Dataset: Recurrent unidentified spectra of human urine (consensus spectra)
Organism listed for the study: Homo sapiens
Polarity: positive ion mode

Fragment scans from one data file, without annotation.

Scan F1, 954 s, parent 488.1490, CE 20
[
(72.9550 1.3)
(227.0641 18.7)
(259.3217 1.7)
(294.1069 5.5)
(296.1221 12.7)
(312.1200 4.3)
(312.1594 2.0)
(319.2502 1.8)
(330.0414 7.6)
(365.0491 2.1)
(372.0526 8.0)
(373.9353 1.7)
(384.0522 3.9)
(387.0265 1.8)
(408.9818 2.1)
(432.4637 2.0)
(447.0679 2.5)
(488.1492 100.0)
]

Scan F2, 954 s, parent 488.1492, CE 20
[
(65.8851 2.2)
(70.9694 2.7)
(87.8695 2.6)
(87.8829 2.4)
(178.2273 6.0)
(227.0641 18.7)
(259.9695 3.5)
(260.1661 2.7)
(266.8574 2.8)
(294.1059 3.1)
(296.1215 9.5)
(353.8301 1.8)
(370.0028 2.4)
(423.2442 2.7)
(443.8093 1.8)
(472.1177 2.7)
(483.8261 2.5)
(488.1489 100.0)
]

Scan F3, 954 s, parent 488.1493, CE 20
[
(51.9268 0.9)
(58.0527 0.9)
(102.9382 1.0)
(131.0596 0.9)
(137.8632 0.9)
(157.0116 1.6)
(158.8580 1.6)
(174.1615 1.6)
(224.1295 0.9)
(227.0642 17.4)
(294.1068 1.9)
(296.1219 9.9)
(305.3510 1.6)
(312.1197 2.4)
(359.7260 1.6)
(377.1278 1.5)
(386.0853 1.6)
(488.1496 100.0)
]

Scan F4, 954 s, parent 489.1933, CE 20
[
(135.9009 2.1)
(178.2290 2.6)
(213.1237 4.5)
(232.9255 2.1)
(274.2115 2.1)
(309.0627 2.5)
(313.1625 100.0)
(418.9993 2.1)
(489.1943 43.6)
]

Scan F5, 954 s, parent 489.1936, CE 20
[
(126.8548 2.2)
(178.2262 3.3)
(183.1090 2.0)
(213.1235 2.5)
(313.1624 100.0)
(315.7725 2.1)
(489.1953 36.6)
]

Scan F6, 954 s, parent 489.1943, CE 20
[
(53.0740 2.1)
(54.0856 2.5)
(78.8849 2.1)
(127.0931 3.3)
(141.1744 3.7)
(178.2274 14.8)
(213.1238 6.2)
(254.9198 3.8)
(287.2787 4.0)
(313.1624 100.0)
(321.2909 3.9)
(324.3294 3.8)
(331.1434 4.8)
(338.1471 3.6)
(412.0869 3.3)
(489.1960 34.6)
]

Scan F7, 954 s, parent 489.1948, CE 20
[
(178.2253 3.3)
(213.1236 2.4)
(313.1051 3.8)
(313.1624 100.0)
(489.1947 39.0)
]

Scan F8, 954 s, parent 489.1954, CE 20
[
(313.1629 100.0)
(339.3441 2.5)
(386.2173 2.5)
(405.0971 2.4)
(468.0646 2.3)
(489.1952 39.8)
]

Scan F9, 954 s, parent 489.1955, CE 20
[
(74.0963 2.2)
(213.1232 3.2)
(282.3006 2.0)
(313.1624 100.0)
(394.1215 2.0)
(418.9949 3.5)
(436.4906 2.3)
(489.1946 35.0)
]

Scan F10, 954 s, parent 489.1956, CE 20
[
(143.9839 2.0)
(287.8297 2.1)
(313.1415 3.8)
(313.1628 100.0)
(337.8129 2.0)
(419.9323 2.2)
(439.6711 2.1)
(489.1948 41.7)
]

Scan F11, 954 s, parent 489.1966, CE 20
[
(178.2271 4.6)
(257.7424 2.0)
(289.0814 2.2)
(313.1042 2.5)
(313.1417 4.0)
(313.1629 100.0)
(408.3315 2.1)
(489.1953 38.0)
]

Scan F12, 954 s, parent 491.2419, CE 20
[
(96.8766 2.4)
(177.0546 2.4)
(188.2325 2.4)
(201.2418 2.4)
(203.1152 2.7)
(216.1235 2.8)
(253.1426 4.9)
(312.1963 3.6)
(312.2170 62.9)
(313.2249 100.0)
(314.2325 5.0)
(315.0862 2.9)
(315.1212 4.2)
(330.2274 9.8)
(362.1998 45.8)
(431.9735 2.4)
(432.0821 3.3)
(491.2414 4.1)
]

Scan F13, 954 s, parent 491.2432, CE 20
[
(63.0740 2.3)
(164.9130 2.5)
(170.0604 6.4)
(179.1774 2.3)
(203.1157 3.1)
(216.1234 3.7)
(259.9435 2.2)
(275.7171 2.0)
(290.1111 3.0)
(312.2175 52.1)
(313.2254 100.0)
(314.2336 6.8)
(315.1215 2.9)
(330.2281 7.8)
(362.2003 39.3)
(412.1355 12.5)
(436.6855 2.1)
(491.2368 6.2)
]

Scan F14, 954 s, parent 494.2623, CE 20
[
(65.9043 3.0)
(114.1085 3.9)
(177.2072 3.2)
(178.2290 7.5)
(318.1335 4.0)
(359.3781 3.4)
(363.1662 100.0)
(494.2615 25.6)
]

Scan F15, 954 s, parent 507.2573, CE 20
[
(62.9993 0.7)
(68.9834 0.8)
(103.0520 0.8)
(116.1351 0.9)
(170.0602 1.3)
(172.0758 0.9)
(184.0392 1.1)
(185.0424 4.5)
(188.8296 1.1)
(313.1430 1.7)
(345.0650 1.1)
(349.3377 1.0)
(350.9607 1.1)
(507.2572 100.0)
]

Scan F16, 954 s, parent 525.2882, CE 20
[
(93.9228 1.3)
(119.8850 1.4)
(168.0072 1.6)
(183.8645 1.6)
(244.1967 1.5)
(256.3110 1.5)
(271.8382 1.5)
(302.7433 1.5)
(316.8027 1.1)
(325.1230 1.8)
(331.0882 2.0)
(348.4090 1.5)
(349.0945 1.6)
(349.1307 1.8)
(349.2013 4.5)
(367.1463 1.7)
(379.7171 1.6)
(525.2885 100.0)
]

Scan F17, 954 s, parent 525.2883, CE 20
[
(50.0765 4.0)
(62.0617 4.4)
(212.7835 4.4)
(250.9366 3.6)
(331.0872 8.3)
(349.0960 15.1)
(349.2020 4.2)
(384.4124 4.2)
(386.0215 4.2)
(404.7522 4.4)
(405.9366 4.1)
(444.9941 3.5)
(446.2206 3.6)
(495.7317 4.3)
(507.1234 4.2)
(525.2889 100.0)
]

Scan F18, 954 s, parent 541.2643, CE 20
[
(60.9066 2.3)
(70.8777 3.4)
(104.1064 3.6)
(128.0722 3.5)
(133.1105 2.4)
(178.2273 15.3)
(179.8838 3.7)
(341.6635 4.6)
(428.5021 3.1)
(541.2629 100.0)
]

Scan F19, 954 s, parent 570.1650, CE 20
[
(132.8476 4.1)
(137.0427 3.9)
(157.8451 2.9)
(205.8841 3.8)
(211.0755 69.0)
(213.0381 4.1)
(274.7923 4.1)
(283.0439 3.7)
(300.0693 68.9)
(332.0956 100.0)
(345.6635 3.9)
(373.3397 4.2)
(401.8746 3.6)
(441.8069 4.7)
(465.4755 3.6)
(526.0446 5.0)
(555.4045 3.5)
(558.9423 3.5)
]

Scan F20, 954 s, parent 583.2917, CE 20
[
(65.0973 2.4)
(136.8957 3.8)
(205.0422 3.8)
(235.9530 3.3)
(256.3144 3.2)
(284.9583 2.9)
(294.0795 8.8)
(296.7028 3.4)
(322.0750 23.5)
(407.1261 4.9)
(407.1635 14.8)
(498.1066 4.9)
(583.2938 100.0)
]

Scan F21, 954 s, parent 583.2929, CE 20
[
(109.8951 48.9)
(180.2145 95.0)
(188.2175 87.6)
(241.9105 78.3)
(259.1079 97.3)
(298.0962 94.7)
(329.4003 88.7)
(375.3599 49.8)
(441.6920 87.7)
(473.5644 85.2)
(529.0425 100.0)
]

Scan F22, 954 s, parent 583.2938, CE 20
[
(52.0379 2.2)
(53.9040 3.2)
(90.9765 3.4)
(163.1275 3.1)
(176.7852 1.8)
(188.8241 3.3)
(224.8856 3.0)
(280.7628 3.3)
(285.1455 3.1)
(294.0803 3.9)
(299.8287 2.9)
(322.0748 21.8)
(353.3759 3.1)
(407.1278 8.1)
(407.1643 13.9)
(470.1119 4.3)
(583.2945 100.0)
]

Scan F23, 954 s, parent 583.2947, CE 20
[
(68.0945 2.6)
(75.0366 3.8)
(75.0955 4.7)
(149.1950 4.3)
(224.1047 4.6)
(262.9334 4.3)
(322.0753 9.1)
(361.0617 4.8)
(407.1653 10.1)
(410.9986 4.4)
(413.9751 4.8)
(423.3390 5.6)
(452.9632 4.8)
(495.8834 4.7)
(583.2954 100.0)
]

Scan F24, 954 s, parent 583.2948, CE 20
[
(60.9946 3.9)
(80.0059 3.5)
(91.0011 2.5)
(129.8381 2.3)
(178.2277 7.1)
(202.0708 4.4)
(285.1577 4.2)
(287.6949 4.4)
(288.3373 4.3)
(322.0751 11.7)
(351.2093 4.0)
(407.1329 5.9)
(407.1661 10.7)
(453.7594 4.6)
(462.2880 4.3)
(486.5912 4.6)
(498.1086 5.3)
(583.2949 100.0)
]

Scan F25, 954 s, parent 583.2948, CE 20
[
(72.0766 2.1)
(78.9921 2.8)
(84.0790 1.8)
(104.9550 2.4)
(154.8788 3.6)
(191.0788 3.3)
(197.2070 2.4)
(233.0274 4.7)
(287.0114 2.0)
(322.0748 17.7)
(362.1467 3.2)
(407.1306 4.0)
(407.1644 15.0)
(431.1246 2.8)
(490.4084 2.9)
(498.1078 4.3)
(528.3214 2.9)
(583.2951 100.0)
]

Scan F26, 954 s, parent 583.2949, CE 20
[
(67.9072 1.7)
(122.0253 2.1)
(175.0744 1.9)
(188.8681 1.6)
(205.8883 1.8)
(217.2244 1.1)
(283.8620 1.5)
(316.0083 1.3)
(322.0741 9.2)
(361.8653 1.8)
(390.2623 1.8)
(407.1648 7.0)
(446.2516 1.7)
(498.1081 3.8)
(531.5543 1.7)
(533.3760 2.1)
(547.4657 1.7)
(583.2943 100.0)
]

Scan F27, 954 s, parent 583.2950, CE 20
[
(58.9040 2.1)
(61.0560 2.6)
(161.9196 3.0)
(161.9851 2.9)
(179.0898 2.0)
(189.8311 3.0)
(248.1028 3.0)
(267.0002 3.1)
(286.7601 2.4)
(322.0750 9.9)
(333.0241 2.9)
(348.3627 3.3)
(394.4121 2.4)
(405.9378 2.5)
(407.1650 7.2)
(424.9587 2.7)
(484.2560 2.9)
(583.2950 100.0)
]

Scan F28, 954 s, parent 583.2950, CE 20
[
(61.0255 2.4)
(109.1442 2.3)
(119.8694 2.3)
(149.8349 2.1)
(198.7617 2.0)
(214.1983 2.7)
(233.0264 2.9)
(279.1595 2.4)
(294.0806 3.0)
(314.3858 2.6)
(322.0744 11.2)
(328.3646 2.4)
(343.7127 2.1)
(407.1651 12.1)
(436.1568 1.9)
(455.2392 2.9)
(498.1100 3.0)
(583.2950 100.0)
]

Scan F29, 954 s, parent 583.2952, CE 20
[
(93.0942 1.5)
(128.0410 1.5)
(141.0632 1.4)
(230.9054 1.7)
(249.0538 1.6)
(294.0801 2.2)
(315.1134 1.4)
(322.0754 8.1)
(382.1887 1.6)
(407.1642 7.6)
(460.6949 1.5)
(476.2576 1.6)
(477.3296 1.6)
(481.4331 1.8)
(498.1057 3.3)
(543.7487 1.6)
(583.2945 100.0)
]

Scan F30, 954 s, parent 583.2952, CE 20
[
(145.8378 1.4)
(256.2321 2.0)
(289.2472 1.8)
(294.0811 1.9)
(322.0749 10.0)
(332.4030 1.9)
(356.6999 2.0)
(363.3635 1.8)
(403.0204 1.8)
(407.1646 9.8)
(410.3245 1.7)
(472.8069 1.3)
(498.1075 3.5)
(499.6565 2.0)
(516.2799 1.7)
(518.5067 2.0)
(550.7510 2.0)
(583.2943 100.0)
]

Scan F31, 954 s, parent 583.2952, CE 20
[
(91.0919 2.5)
(125.9162 2.9)
(152.9691 3.0)
(186.0724 2.5)
(192.2293 2.4)
(197.9116 2.4)
(237.7633 2.2)
(322.0756 14.5)
(350.4355 2.6)
(384.0256 2.9)
(407.1655 18.9)
(465.4645 2.8)
(466.0717 2.4)
(493.0735 2.8)
(498.1086 5.7)
(542.6708 2.2)
(583.2951 100.0)
]

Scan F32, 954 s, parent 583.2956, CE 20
[
(102.0327 2.3)
(150.9509 2.1)
(167.1744 1.2)
(267.2255 2.9)
(291.8014 2.3)
(294.0802 3.1)
(312.0769 2.3)
(320.8445 2.4)
(322.0748 16.2)
(359.2503 1.9)
(407.1659 18.6)
(470.1126 2.2)
(487.0198 2.3)
(498.1084 3.2)
(501.7254 2.4)
(522.2125 2.1)
(569.5696 2.3)
(583.2946 100.0)
]

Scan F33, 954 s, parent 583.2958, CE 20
[
(81.9301 4.1)
(106.8807 4.3)
(139.0848 3.8)
(178.2285 8.9)
(202.8194 4.2)
(222.8265 3.9)
(230.2170 3.9)
(233.0270 4.2)
(287.7807 3.8)
(294.0804 6.1)
(322.0750 21.5)
(333.9987 4.6)
(407.1290 6.0)
(407.1647 22.1)
(466.7811 3.8)
(498.1084 6.8)
(538.0861 4.1)
(583.2950 100.0)
]

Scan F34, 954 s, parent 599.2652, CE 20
[
(56.9625 1.9)
(65.0070 2.1)
(169.1766 1.6)
(178.2284 5.6)
(200.8157 2.1)
(304.7756 2.0)
(343.3589 2.1)
(379.4423 1.6)
(382.3577 2.1)
(447.9485 2.1)
(449.0179 2.0)
(515.3371 2.1)
(599.2664 100.0)
]

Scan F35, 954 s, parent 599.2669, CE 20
[
(67.9931 3.0)
(94.0411 2.7)
(256.8721 2.2)
(258.8738 2.7)
(299.1674 3.1)
(339.6571 2.9)
(421.1659 3.2)
(590.3060 3.2)
(599.2664 100.0)
]

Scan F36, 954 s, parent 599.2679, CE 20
[
(75.9603 1.6)
(111.8775 2.6)
(112.9280 3.1)
(126.8396 1.9)
(139.1256 1.6)
(269.1855 3.2)
(329.3224 2.7)
(382.9702 3.8)
(470.8709 3.0)
(561.2477 3.0)
(599.2676 100.0)
]

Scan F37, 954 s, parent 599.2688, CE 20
[
(181.0383 2.0)
(186.0157 1.1)
(228.9480 2.1)
(279.0484 2.2)
(288.3038 1.8)
(304.8419 1.8)
(427.6966 1.9)
(440.5068 2.1)
(488.8716 1.9)
(585.4339 2.0)
(599.2675 100.0)
]

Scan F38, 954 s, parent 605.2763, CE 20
[
(160.0315 2.3)
(180.9880 2.4)
(202.9122 1.6)
(226.2114 2.3)
(229.0482 2.3)
(234.8773 2.5)
(235.2189 2.3)
(257.9385 2.5)
(278.8894 2.3)
(291.0400 2.4)
(312.0668 2.1)
(338.2432 2.2)
(353.7669 2.3)
(357.9734 2.4)
(392.4289 2.6)
(543.9402 1.7)
(590.7281 2.4)
(605.2766 100.0)
]

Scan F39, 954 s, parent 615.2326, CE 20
[
(91.9836 3.2)
(178.2262 8.9)
(190.8120 5.7)
(248.1873 5.3)
(258.9923 5.3)
(260.0855 5.4)
(308.9460 4.8)
(327.9987 6.0)
(343.8583 5.8)
(433.8780 5.6)
(478.0666 4.8)
(588.1230 6.3)
(615.2316 100.0)
]

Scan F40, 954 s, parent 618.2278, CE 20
[
(51.9286 2.1)
(56.9399 1.8)
(64.9441 1.6)
(91.1278 1.5)
(108.8801 1.7)
(111.8576 2.8)
(167.2113 2.6)
(199.8136 1.9)
(327.0880 2.8)
(410.8260 2.8)
(418.9630 2.6)
(459.6902 2.8)
(503.5011 2.6)
(618.2302 100.0)
]

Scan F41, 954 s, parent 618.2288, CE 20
[
(66.0609 5.2)
(79.9583 4.8)
(80.0795 4.8)
(120.0762 4.2)
(141.9793 2.7)
(159.8344 4.4)
(187.8718 4.6)
(188.9082 5.2)
(331.8117 5.2)
(378.8387 6.2)
(408.0082 5.2)
(495.4623 5.5)
(500.8179 5.5)
(553.1155 4.4)
(601.5384 4.6)
(610.0972 4.5)
(618.2305 100.0)
]

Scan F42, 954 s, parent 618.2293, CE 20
[
(106.9888 2.4)
(112.0866 3.7)
(150.9079 2.1)
(226.7453 4.4)
(304.9254 4.3)
(347.8220 4.4)
(391.8848 4.3)
(440.6589 4.2)
(489.3847 4.8)
(618.2304 100.0)
]

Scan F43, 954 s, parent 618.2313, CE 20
[
(57.9717 3.6)
(202.1380 4.1)
(246.8857 4.0)
(263.9339 4.3)
(271.9454 3.8)
(340.8120 3.8)
(355.4268 4.2)
(618.2314 100.0)
]

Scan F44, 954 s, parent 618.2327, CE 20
[
(80.9819 4.3)
(178.2177 3.8)
(193.2392 4.5)
(203.2023 4.1)
(231.1044 5.2)
(313.9247 4.4)
(382.9630 4.7)
(494.2563 4.7)
(498.7474 4.6)
(592.2584 4.9)
(618.2311 100.0)
]

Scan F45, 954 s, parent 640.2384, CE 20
[
(68.0012 3.8)
(107.8479 4.4)
(130.0261 3.9)
(168.1019 79.3)
(280.9691 3.5)
(290.9081 4.4)
(349.3769 2.8)
(385.0330 4.4)
(388.7263 4.3)
(464.2070 100.0)
(475.5386 4.5)
(531.8245 3.8)
(563.5699 4.3)
(609.7416 5.5)
(640.2368 11.1)
]

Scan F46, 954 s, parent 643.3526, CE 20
[
(50.9892 2.4)
(55.9826 4.5)
(102.8627 4.5)
(106.1044 4.2)
(114.0664 4.8)
(159.1234 4.7)
(170.0605 19.8)
(222.0867 4.6)
(433.4545 4.1)
(440.4714 5.0)
(467.1459 6.5)
(528.9916 4.3)
(643.3530 100.0)
]

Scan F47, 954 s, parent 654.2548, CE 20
[
(114.0662 3.8)
(131.8783 3.5)
(178.2272 7.3)
(182.1178 24.6)
(186.7762 3.3)
(188.1246 3.1)
(282.3271 3.2)
(289.8902 3.0)
(325.3607 3.4)
(433.2793 3.7)
(478.2226 100.0)
(478.2634 4.2)
(483.3900 2.2)
(523.1017 3.4)
(600.2697 3.3)
(606.5294 3.3)
(651.5266 3.3)
(654.2541 32.8)
]

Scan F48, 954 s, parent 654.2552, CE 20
[
(125.9912 2.8)
(178.2271 5.5)
(182.1176 24.6)
(231.1434 3.2)
(309.1602 3.1)
(356.0728 3.0)
(425.0872 3.9)
(478.2222 100.0)
(543.4246 3.0)
(577.3284 2.9)
(632.8486 2.5)
(654.2551 38.9)
]

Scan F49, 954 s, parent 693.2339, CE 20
[
(76.0961 4.4)
(84.9521 5.6)
(113.8758 5.0)
(116.8772 2.7)
(126.0552 2.8)
(158.2075 3.0)
(186.0766 21.1)
(204.0872 100.0)
(206.7729 4.9)
(228.0382 5.1)
(311.3890 5.6)
(314.1218 7.8)
(418.9682 5.5)
(493.7714 5.5)
(505.2753 5.1)
(518.5681 4.4)
(551.8932 5.3)
(623.6938 4.3)
]

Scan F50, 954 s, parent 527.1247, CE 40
[
(170.0603 100.0)
(228.0334 7.8)
(239.0496 2.1)
(257.0600 17.6)
(275.0706 13.6)
(283.0393 16.8)
(293.0813 2.4)
(301.0498 31.0)
(319.0605 16.7)
]

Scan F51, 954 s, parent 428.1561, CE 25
[
(195.9882 2.7)
(206.1172 2.4)
(234.1127 4.4)
(251.1258 5.4)
(252.1229 100.0)
(265.0273 3.0)
(266.0357 6.0)
(296.9999 2.6)
(299.0147 3.3)
(428.1555 10.9)
]

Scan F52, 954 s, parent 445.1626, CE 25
[
(73.0539 0.8)
(130.0652 1.5)
(147.9891 0.8)
(178.2273 0.7)
(262.2246 0.6)
(267.9671 1.0)
(268.9656 5.5)
(269.9637 2.8)
(278.0916 1.1)
(291.7340 0.5)
(315.1001 3.7)
(347.0212 0.8)
(405.0551 1.2)
(419.0918 0.7)
(427.1497 1.2)
(439.8448 1.7)
(445.1625 100.0)
]

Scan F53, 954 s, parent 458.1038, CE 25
[
(151.0758 16.1)
(170.0604 100.0)
(171.0640 3.3)
(178.2279 6.2)
(228.0338 11.0)
(247.1332 8.3)
(257.0604 17.7)
(275.0708 28.7)
(276.0307 11.7)
(282.1314 4.2)
(283.0396 23.0)
(283.0865 5.4)
(293.0815 3.8)
(301.0502 73.0)
(301.0961 4.2)
(319.0609 56.6)
(414.1128 5.2)
(458.1034 86.5)
]

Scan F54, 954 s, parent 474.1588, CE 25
[
(53.0832 4.4)
(73.9234 6.4)
(88.0613 6.7)
(154.0685 8.4)
(173.9224 5.9)
(203.9102 6.1)
(233.0004 7.8)
(245.1175 6.6)
(250.8801 6.7)
(250.9044 6.4)
(297.1683 15.5)
(298.1262 49.8)
(298.1709 37.1)
(368.6923 6.7)
(434.3921 6.6)
(474.1586 100.0)
]

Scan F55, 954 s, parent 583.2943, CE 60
[
(91.8851 3.1)
(98.9789 2.9)
(98.9894 3.4)
(227.0951 3.3)
(230.0850 3.6)
(238.1987 2.9)
(334.2021 2.2)
(372.0746 2.7)
(452.9307 2.9)
(471.3091 2.9)
(479.4987 3.4)
(481.2626 4.7)
(525.2879 100.0)
(577.5701 3.4)
]

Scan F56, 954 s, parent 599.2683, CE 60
[
(80.9481 5.3)
(119.0015 9.0)
(145.0171 12.7)
(163.0280 44.4)
(177.0435 7.8)
(178.2281 8.6)
(189.0433 43.8)
(203.0594 6.3)
(207.0541 45.6)
(221.0694 8.9)
(233.0697 100.0)
(247.0852 12.0)
(251.0803 19.2)
(259.0851 9.0)
(277.0958 34.7)
(303.1110 6.7)
(321.1219 8.1)
(455.3640 5.3)
]

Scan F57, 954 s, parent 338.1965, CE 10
[
(104.0870 1.7)
(118.8381 1.8)
(147.9197 1.8)
(252.0629 1.7)
(265.1046 2.1)
(294.0406 1.6)
(297.0417 3.6)
(297.0762 3.6)
(315.0524 2.2)
(320.1531 2.2)
(320.9188 1.5)
(338.1962 100.0)
]

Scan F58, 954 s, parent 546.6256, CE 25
[
(130.0656 13.6)
(176.0710 100.0)
(177.0745 8.3)
(178.2257 8.5)
(195.0445 32.5)
(204.0502 7.0)
(220.9744 3.2)
(274.0403 3.6)
(283.0607 23.6)
(286.0397 3.8)
(310.0406 3.2)
(328.0507 6.0)
(330.0289 15.1)
(372.0413 5.0)
(389.0828 8.4)
(390.0503 20.2)
(407.0934 3.1)
(415.1360 6.3)
]

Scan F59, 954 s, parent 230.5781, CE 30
[
(55.0533 95.7)
(56.9639 53.4)
(69.0690 100.0)
(73.0276 79.8)
(83.0848 51.1)
(85.0276 50.2)
(97.0277 82.0)
(98.9746 69.2)
(109.1005 82.5)
(116.9853 81.7)
(126.0068 67.7)
(133.1007 40.4)
(134.9960 54.4)
(135.0121 81.9)
(140.0589 63.3)
(158.9961 55.0)
(177.0068 41.1)
(190.9861 70.5)
]

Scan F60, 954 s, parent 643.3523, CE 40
[
(61.9678 4.9)
(66.9309 2.9)
(114.0663 5.4)
(158.8259 4.7)
(169.9687 5.0)
(170.0605 37.9)
(171.0637 6.5)
(205.1195 4.9)
(218.2337 5.0)
(247.1327 4.1)
(300.8014 5.3)
(301.0497 10.2)
(304.2743 4.6)
(492.9371 5.3)
(627.9332 5.1)
(643.3517 100.0)
]
